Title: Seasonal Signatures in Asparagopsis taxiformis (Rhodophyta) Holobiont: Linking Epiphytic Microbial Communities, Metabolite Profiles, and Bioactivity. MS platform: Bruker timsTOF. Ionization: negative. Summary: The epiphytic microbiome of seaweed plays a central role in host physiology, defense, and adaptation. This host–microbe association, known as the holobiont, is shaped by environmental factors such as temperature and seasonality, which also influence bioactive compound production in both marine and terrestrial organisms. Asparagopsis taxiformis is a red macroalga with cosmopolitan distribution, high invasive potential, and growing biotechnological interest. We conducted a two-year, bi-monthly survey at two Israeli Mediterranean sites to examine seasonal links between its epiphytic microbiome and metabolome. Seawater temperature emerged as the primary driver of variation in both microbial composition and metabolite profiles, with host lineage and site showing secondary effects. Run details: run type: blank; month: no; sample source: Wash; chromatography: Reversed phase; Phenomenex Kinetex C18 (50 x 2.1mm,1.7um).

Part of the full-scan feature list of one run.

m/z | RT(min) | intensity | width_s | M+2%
668.7684 | 11.09 | 1.3e3 | 16 | -
401.3714 | 11.11 | 1.5e3 | 25 | -
428.8527 | 11.12 | 1.4e3 | 32 | -
288.8884 | 11.12 | 1.2e3 | 9 | -
609.7902 | 11.14 | 1.5e3 | 22 | -
648.7693 | 11.14 | 1.5e3 | 16 | -
376.8906 | 11.14 | 1.4e3 | 8 | -
303.9089 | 11.14 | 1.3e3 | 18 | -
534.8162 | 11.14 | 1.3e3 | 16 | -
768.7346 | 11.14 | 1.2e3 | 10 | -
418.8478 | 11.18 | 1.2e3 | 10 | -
629.7859 | 11.19 | 1.5e3 | 18 | -
372.8651 | 11.19 | 1.4e3 | 20 | -
779.7300 | 11.19 | 1.2e3 | 14 | -
637.7762 | 11.19 | 1.2e3 | 20 | -
626.7891 | 11.21 | 1.2e3 | 16 | -
584.7928 | 11.28 | 1.3e3 | 29 | -
648.7693 | 11.31 | 1.2e3 | 6 | -
588.7961 | 11.38 | 1.4e3 | 25 | -
585.7894 | 11.38 | 1.4e3 | 10 | -
410.8641 | 11.40 | 1.4e3 | 17 | -
478.8257 | 11.40 | 1.1e3 | 8 | -
429.8476 | 11.42 | 1.3e3 | 21 | -
503.8245 | 11.43 | 1.5e3 | 26 | -
638.7716 | 11.45 | 1.4e3 | 22 | -
154.9474 | 11.45 | 1.3e3 | 20 | -
288.8877 | 11.45 | 1.2e3 | 14 | -
492.8130 | 11.50 | 1.3e3 | 15 | -
323.8837 | 11.54 | 1.2e3 | 11 | -
479.8236 | 11.57 | 1.3e3 | 12 | -
472.8175 | 11.62 | 1.4e3 | 9 | -
388.8400 | 11.78 | 1.1e3 | 8 | -
198.9182 | 11.79 | 1.1e3 | 13 | -
154.9477 | 11.86 | 1.3e3 | 14 | -
220.9001 | 11.88 | 1.4e3 | 17 | -
288.8875 | 11.88 | 1.4e3 | 5 | -
388.8382 | 11.93 | 1.2e3 | 6 | -
346.8486 | 12.03 | 1.1e3 | 7 | -
198.9368 | 12.10 | 1.2e3 | 21 | -
246.9426 | 12.38 | 1.4e3 | 8 | -
156.9435 | 12.51 | 1.4e3 | 49 | -
426.8414 | 12.51 | 1.4e3 | 27 | -
410.8245 | 12.53 | 1.2e3 | 7 | -
564.7929 | 12.57 | 1.5e3 | 62 | -
523.8211 | 12.63 | 1.2e3 | 22 | -
540.8123 | 12.65 | 1.2e3 | 13 | -
414.8496 | 12.69 | 1.4e3 | 13 | -
405.8474 | 12.72 | 1.4e3 | 7 | -
628.7719 | 12.72 | 1.2e3 | 10 | -
450.8207 | 12.77 | 1.4e3 | 27 | -
606.7807 | 12.77 | 1.4e3 | 50 | -
384.8765 | 12.79 | 1.4e3 | 19 | -
301.0525 | 12.84 | 1.4e3 | 7 | -
410.8259 | 12.97 | 1.4e3 | 41 | -
576.8030 | 13.08 | 1.3e3 | 19 | -
114.9341 | 13.09 | 1.5e3 | 13 | -
164.9782 | 13.09 | 1.0e3 | 10 | -
523.8207 | 13.14 | 1.5e3 | 20 | -
368.8848 | 13.16 | 1.4e3 | 27 | -
474.8488 | 13.16 | 1.1e3 | 26 | -
262.9082 | 13.18 | 1.1e3 | 8 | -
482.8717 | 13.20 | 1.2e3 | 4 | -
281.2493 | 13.34 | 1.4e3 | 22 | -
160.9498 | 13.38 | 1.2e3 | 9 | -
116.9601 | 13.41 | 1.2e3 | 10 | -
283.2646 | 13.60 | 1.3e3 | 14 | -
269.2493 | 13.62 | 1.4e3 | 12 | -
116.9727 | 13.65 | 1.4e3 | 14 | -
114.9343 | 13.67 | 1.4e3 | 30 | -
180.9265 | 13.67 | 1.4e3 | 37 | -
680.6199 | 13.67 | 1.1e3 | 11 | -
145.9707 | 13.72 | 1.3e3 | 12 | -
189.9428 | 13.72 | 1.1e3 | 7 | -
840.6990 | 13.98 | 1.4e3 | 19 | -
474.8481 | 13.99 | 1.5e3 | 16 | -
734.7352 | 13.99 | 1.3e3 | 17 | -
673.7661 | 14.03 | 1.3e3 | 8 | -
145.9712 | 14.04 | 1.5e3 | 20 | -
442.8532 | 14.04 | 1.4e3 | 35 | -
587.7995 | 14.06 | 1.4e3 | 28 | -
520.8172 | 14.06 | 1.3e3 | 17 | -
295.9065 | 14.08 | 1.3e3 | 5 | -
580.8125 | 14.13 | 1.4e3 | 37 | -
478.8279 | 14.13 | 1.3e3 | 32 | -
474.8480 | 14.13 | 1.3e3 | 14 | -
402.8703 | 14.15 | 1.4e3 | 20 | -
585.7887 | 14.16 | 1.2e3 | 15 | -
479.8238 | 14.20 | 1.5e3 | 16 | -
306.8978 | 14.22 | 1.5e3 | 24 | -
528.8055 | 14.22 | 1.2e3 | 6 | -
116.9599 | 14.25 | 1.5e3 | 17 | -
617.7783 | 14.27 | 1.2e3 | 10 | -
376.8668 | 14.29 | 1.4e3 | 27 | -
246.9307 | 14.35 | 1.4e3 | 22 | -
638.7718 | 14.40 | 1.3e3 | 22 | -
585.7882 | 14.40 | 1.2e3 | 14 | -
532.8043 | 14.47 | 1.3e3 | 12 | -
449.8439 | 14.51 | 1.3e3 | 22 | -
154.9476 | 14.56 | 1.2e3 | 7 | -
492.8119 | 14.61 | 1.4e3 | 10 | -
